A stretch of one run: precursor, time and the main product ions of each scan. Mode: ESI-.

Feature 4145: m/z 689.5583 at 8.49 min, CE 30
61.988|27.39
281.248|5.16
283.264|100.00
284.268|18.75

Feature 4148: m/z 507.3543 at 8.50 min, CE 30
59.014|100.00
61.988|45.29
405.286|10.53
406.289|3.84
447.334|8.25
448.335|3.25

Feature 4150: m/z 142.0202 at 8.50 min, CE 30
59.014|100.00
60.017|3.02

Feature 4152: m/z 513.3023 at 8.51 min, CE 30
59.014|28.05
61.988|100.00
143.070|3.10
352.875|3.63
430.852|5.44
434.811|3.59

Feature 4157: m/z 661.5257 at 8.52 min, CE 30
61.988|8.98
255.197|3.56
255.233|100.00
256.236|16.00

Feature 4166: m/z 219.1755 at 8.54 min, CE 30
59.014|87.65
60.017|10.80
61.018|2.64
61.988|5.18
174.992|30.03
175.996|9.48
178.985|5.25
217.003|18.42
219.175|100.00

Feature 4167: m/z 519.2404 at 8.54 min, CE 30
68.996|37.62
112.986|100.00

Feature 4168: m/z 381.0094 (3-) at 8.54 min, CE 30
174.992|5.70
217.003|100.00
218.007|7.54
283.265|8.08
299.006|3.85

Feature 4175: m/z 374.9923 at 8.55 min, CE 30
59.014|39.75
61.988|6.10
174.992|18.80
217.003|100.00
218.006|7.04
226.987|13.72
274.881|4.58
292.890|3.85
314.873|8.64
317.037|3.41

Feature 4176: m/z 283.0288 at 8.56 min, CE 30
59.014|54.20
157.035|5.31
174.992|7.13
201.025|100.00
202.027|23.92
202.987|14.51
203.023|7.52
217.003|6.51
281.249|43.39

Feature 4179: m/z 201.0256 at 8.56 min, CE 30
59.014|100.00
157.036|6.05
159.015|3.75
174.993|4.30
199.171|4.48
201.026|18.10

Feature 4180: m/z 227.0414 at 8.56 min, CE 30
59.014|100.00
167.020|3.59

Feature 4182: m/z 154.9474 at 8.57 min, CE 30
59.014|100.00
94.981|3.47
113.061|4.72
154.947|42.14

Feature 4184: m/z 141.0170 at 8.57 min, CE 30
59.014|100.00

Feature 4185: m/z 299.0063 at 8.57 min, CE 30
59.014|61.96
174.992|23.67
217.003|100.00
218.006|8.28
297.153|7.18
297.244|4.56

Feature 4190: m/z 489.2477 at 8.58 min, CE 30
82.954|100.00
83.025|3.02
84.951|9.63

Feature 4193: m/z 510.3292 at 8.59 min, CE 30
59.014|68.80
60.017|5.12
61.988|100.00
389.254|5.04
406.289|4.06
448.336|3.33

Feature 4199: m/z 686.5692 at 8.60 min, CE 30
59.014|15.05
61.988|100.00
208.976|3.81
279.233|11.68
281.249|20.19
282.995|6.76
299.026|19.31
521.260|4.22
537.293|17.54
538.294|5.57
624.576|6.43
627.343|9.61

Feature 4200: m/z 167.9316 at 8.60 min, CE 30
61.988|76.42
76.970|28.20
82.954|100.00
84.951|12.12
94.981|12.66
125.097|27.10
149.009|28.30
150.009|4.67
150.989|10.42
151.007|3.13
153.006|9.19
166.051|9.74
167.931|3.52

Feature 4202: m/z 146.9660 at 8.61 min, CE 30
61.988|100.00

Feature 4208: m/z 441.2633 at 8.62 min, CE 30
59.014|100.00
61.988|74.17
92.120|46.09
184.838|40.45
217.003|63.13
277.969|43.38
359.153|44.26

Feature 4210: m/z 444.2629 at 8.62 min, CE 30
59.014|100.00
61.988|7.46
91.918|3.84
112.986|3.66
272.313|3.54
359.154|14.84
360.157|8.17
389.755|3.59
427.216|7.20

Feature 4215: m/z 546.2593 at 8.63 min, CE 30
59.014|18.38
61.988|100.00
112.986|5.11
141.017|17.33
154.947|17.92
155.947|5.83
156.944|6.68
217.003|3.70
463.277|6.20
484.265|3.67
485.263|4.07
505.288|3.23

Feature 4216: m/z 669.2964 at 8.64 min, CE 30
61.988|3.52
68.996|34.94
112.986|100.00

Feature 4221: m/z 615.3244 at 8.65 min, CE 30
208.976|11.40
210.955|4.99
226.987|100.00
227.987|15.52
228.983|3.40
244.997|3.76
447.242|3.02
465.253|53.52
466.255|20.07
467.255|3.14
539.274|3.91
555.303|26.98
556.304|13.18
557.301|3.60

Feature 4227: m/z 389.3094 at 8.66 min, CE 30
59.014|100.00

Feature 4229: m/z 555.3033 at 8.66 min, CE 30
59.014|6.82
61.988|8.21
208.976|15.53
210.956|8.86
226.987|100.00
227.987|15.97
228.983|3.71
244.997|5.86
447.243|4.41
465.253|53.17
466.255|18.64
467.250|3.65
539.271|3.67
555.303|9.47

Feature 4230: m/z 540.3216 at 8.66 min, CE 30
59.014|52.44
61.988|100.00
389.254|7.56
478.328|6.74
479.325|7.21

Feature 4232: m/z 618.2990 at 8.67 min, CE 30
61.988|100.00
226.987|11.60
227.987|7.19
228.984|7.71
465.253|3.15
466.255|6.71
467.252|6.01
556.305|3.42
557.302|3.74

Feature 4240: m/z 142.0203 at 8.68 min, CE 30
59.014|100.00
60.017|3.07

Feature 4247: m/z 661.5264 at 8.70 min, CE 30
61.988|8.41
255.198|4.52
255.233|100.00
256.236|14.61

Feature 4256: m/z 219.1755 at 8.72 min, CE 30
59.014|86.52
60.017|10.39
61.018|2.76
61.988|5.90
174.992|33.37
175.996|9.32
178.985|5.36
217.003|17.41
219.175|100.00

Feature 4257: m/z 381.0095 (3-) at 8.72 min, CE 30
174.992|5.76
217.003|100.00
218.006|7.81
283.264|7.40
299.006|3.77

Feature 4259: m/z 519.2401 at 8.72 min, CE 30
68.996|37.96
112.986|100.00

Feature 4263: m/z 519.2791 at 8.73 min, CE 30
68.996|34.67
112.986|100.00

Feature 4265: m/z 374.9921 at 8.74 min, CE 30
59.014|36.67
61.988|4.10
174.992|19.79
217.003|100.00
218.007|6.24
226.987|11.52
274.881|5.11
314.873|7.28
317.036|4.07

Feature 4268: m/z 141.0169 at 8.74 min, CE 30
59.014|100.00

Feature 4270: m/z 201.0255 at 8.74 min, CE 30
59.014|100.00
157.035|7.82
159.015|3.68
174.993|4.95
199.170|3.39
201.025|17.46

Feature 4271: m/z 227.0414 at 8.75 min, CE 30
59.014|100.00
167.020|3.37

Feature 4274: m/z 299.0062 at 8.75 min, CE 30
59.014|61.38
174.992|20.98
217.003|100.00
218.007|7.11
297.153|9.28
297.243|4.21

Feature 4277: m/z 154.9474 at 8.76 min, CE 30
59.014|100.00
113.061|4.02
154.947|37.92

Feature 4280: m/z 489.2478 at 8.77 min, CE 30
80.917|3.12
82.954|100.00
83.025|3.49
84.951|8.73

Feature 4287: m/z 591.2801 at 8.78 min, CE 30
59.014|9.06
61.988|29.96
68.996|39.82
91.919|5.22
112.986|100.00
183.102|5.13
185.028|3.85
185.119|4.29
185.155|5.83
225.191|3.53
226.987|47.88
227.987|4.65
465.254|19.79
466.254|7.23
532.441|3.66
555.306|15.44
556.305|12.03
557.305|4.39

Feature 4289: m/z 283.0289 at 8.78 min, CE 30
59.014|56.86
91.915|5.87
157.036|5.21
201.025|100.00
202.027|23.19
202.987|13.18
203.023|5.21
281.249|30.81

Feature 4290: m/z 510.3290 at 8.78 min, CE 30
59.014|85.60
60.017|5.97
61.988|100.00
389.254|5.58
406.288|4.71
407.285|3.62
448.338|4.01

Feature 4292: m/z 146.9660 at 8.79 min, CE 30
61.988|100.00

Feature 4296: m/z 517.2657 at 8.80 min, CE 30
59.014|3.48
61.988|4.86
68.996|31.20
82.954|3.65
91.022|4.10
112.986|97.95
159.085|100.00
160.087|8.37

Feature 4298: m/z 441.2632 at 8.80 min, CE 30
59.014|47.53
61.988|97.85
149.997|43.43
160.142|44.63
217.003|100.00

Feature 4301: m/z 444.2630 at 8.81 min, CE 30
59.014|100.00
61.988|21.41
202.988|15.97
203.210|13.21
208.959|13.28
301.674|14.88
359.154|54.88
361.166|19.75

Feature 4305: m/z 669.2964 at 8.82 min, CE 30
61.988|3.68
68.996|33.54
112.986|100.00
304.963|3.17

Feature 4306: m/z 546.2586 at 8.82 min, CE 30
59.014|17.99
61.988|100.00
112.986|4.49
141.017|20.02
154.947|17.32
155.947|6.49
156.943|8.29
217.003|4.43
463.277|7.20
484.265|4.12
485.263|3.97
505.288|3.75

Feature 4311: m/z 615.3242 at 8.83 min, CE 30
208.976|11.33
210.956|6.07
226.987|100.00
227.987|16.28
228.984|3.67
244.997|3.57
465.253|55.57
466.255|21.22
539.273|3.54
555.303|28.27
556.305|12.94

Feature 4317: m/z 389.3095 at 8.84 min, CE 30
59.014|100.00

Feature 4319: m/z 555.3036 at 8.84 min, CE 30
59.014|5.86
61.988|5.80
208.976|15.17
210.955|7.98
226.987|100.00
227.987|16.69
228.984|4.03
244.997|4.77
447.242|4.05
465.253|56.98
466.255|21.50
467.252|3.55
539.270|4.07
555.303|11.39

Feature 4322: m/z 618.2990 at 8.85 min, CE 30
61.988|100.00
226.987|13.84
227.987|7.62
228.984|7.79
465.252|3.81
466.255|7.21
467.252|7.43
556.304|3.76
557.303|4.45

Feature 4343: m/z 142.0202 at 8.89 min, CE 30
59.014|100.00

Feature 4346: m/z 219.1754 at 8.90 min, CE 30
59.014|100.00
60.017|10.93
61.988|7.42
174.992|36.60
175.996|10.54
178.985|5.59
217.003|18.44
219.175|84.81

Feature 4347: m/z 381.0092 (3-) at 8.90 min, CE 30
174.992|5.38
217.003|100.00
218.006|7.00
283.264|7.38
299.007|4.37

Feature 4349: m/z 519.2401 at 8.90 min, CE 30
68.996|39.45
112.986|100.00
459.328|3.89

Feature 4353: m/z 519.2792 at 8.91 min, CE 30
68.996|36.21
112.986|100.00
459.326|4.44

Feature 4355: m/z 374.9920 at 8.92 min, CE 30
59.014|36.67
61.988|3.14
174.992|18.65
217.003|100.00
218.006|7.70
226.987|7.74
274.880|4.17
314.874|5.63
374.992|3.77

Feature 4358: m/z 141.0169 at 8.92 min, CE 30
59.014|100.00

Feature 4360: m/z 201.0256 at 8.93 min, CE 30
59.014|100.00
157.035|7.20
159.015|3.89
174.992|5.18
199.170|3.61
201.026|19.10

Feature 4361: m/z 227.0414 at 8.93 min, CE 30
59.014|100.00
167.020|3.63

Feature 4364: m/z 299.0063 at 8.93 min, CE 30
59.014|57.96
174.992|24.94
217.003|100.00
218.006|8.15
297.153|5.95
297.244|3.80

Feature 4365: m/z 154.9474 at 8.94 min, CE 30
59.014|100.00
94.980|3.74
113.061|3.48
154.947|39.33

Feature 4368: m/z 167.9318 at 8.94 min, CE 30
61.988|74.61
76.970|32.50
82.954|100.00
84.951|13.09
94.981|17.36
125.097|31.27
149.009|32.37
150.010|3.87
150.989|14.47
153.007|9.76
166.051|9.65
167.932|3.12

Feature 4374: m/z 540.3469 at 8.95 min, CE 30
59.014|61.82
60.017|3.73
61.988|100.00
389.254|7.87
478.328|8.47
479.314|7.15

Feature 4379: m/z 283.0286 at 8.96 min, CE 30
59.014|62.17
157.036|7.66
201.025|100.00
202.027|22.30
202.988|17.41
217.003|6.27
281.249|23.48

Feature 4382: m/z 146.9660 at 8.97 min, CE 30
61.988|100.00

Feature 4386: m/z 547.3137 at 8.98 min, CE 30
59.014|25.63
61.988|100.00
112.986|5.91
141.017|26.25
154.947|4.97
156.943|4.49
463.277|8.21
464.277|3.88
505.288|4.07

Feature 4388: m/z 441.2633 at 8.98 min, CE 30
52.035|33.18
56.904|33.15
59.014|86.13
61.988|83.59
91.915|40.53
91.920|43.68
216.176|37.23
217.003|100.00
281.007|40.16
438.510|42.58

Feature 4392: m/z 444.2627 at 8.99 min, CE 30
59.014|100.00
61.988|33.06
146.826|15.78
178.070|17.37
217.003|20.34
231.972|19.06
332.401|17.50
345.243|15.38
359.154|35.35

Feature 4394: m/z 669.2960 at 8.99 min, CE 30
61.988|4.65
68.996|37.67
112.986|100.00
304.963|3.08

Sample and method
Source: Homo sapiens
Mass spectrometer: Thermo Q Exactive Orbitrap
Study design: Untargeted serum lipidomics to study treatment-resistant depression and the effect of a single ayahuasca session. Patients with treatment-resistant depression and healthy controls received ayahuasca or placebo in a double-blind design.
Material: blood serum
Clinical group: healthy control
Treatment: placebo
Sample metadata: sample source: Blood serum
Title: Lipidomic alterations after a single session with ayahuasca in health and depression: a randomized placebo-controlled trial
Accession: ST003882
